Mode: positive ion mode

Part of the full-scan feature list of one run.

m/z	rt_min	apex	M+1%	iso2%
559.453	16.92	2.5e1	-	-
496.452	16.92	2.4e1	-	-
532.460	16.92	2.4e1	-	-
624.581	16.93	8.0e1	-	-
646.570	16.93	6.5e1	-	-
621.559	16.93	5.9e1	-	-
674.613	16.93	5.9e1	-	-
540.506	16.93	5.5e1	-	-
603.511	16.93	5.1e1	-	-
494.432	16.93	2.4e1	-	-
608.566	16.94	7.9e1	-	-
393.274	16.94	4.6e1	-	-
561.462	16.94	3.0e1	-	-
596.552	16.95	6.0e1	-	-
567.521	16.95	4.8e1	-	-
326.855	16.95	2.1e1	-	-
469.896	16.95	1.8e1	-	-
660.579	16.95	4.6e1	-	-
182.189	16.95	3.4e1	-	-
136.025	16.96	1.6e1	-	-
544.453	16.96	1.6e1	-	-
707.109	16.97	4.9e1	-	-
602.512	16.97	4.3e1	-	-
600.497	16.97	4.1e1	-	-
629.516	16.97	3.3e1	-	-
587.475	16.97	3.1e1	-	-
573.470	16.97	2.8e1	-	-
520.450	16.97	2.4e1	-	-
146.979	16.98	2.0e1	-	-
211.165	16.99	5.2e1	-	-
249.163	16.99	4.1e1	-	-
198.181	16.99	3.7e1	-	-
221.169	16.99	3.2e1	-	-
567.318	16.99	1.3e1	-	-
226.180	17.00	7.9e1	-	-
376.302	17.00	5.8e1	-	-
193.155	17.00	5.6e1	-	-
240.221	17.00	4.8e1	-	-
175.143	17.00	4.8e1	-	-
268.251	17.00	4.1e1	-	-
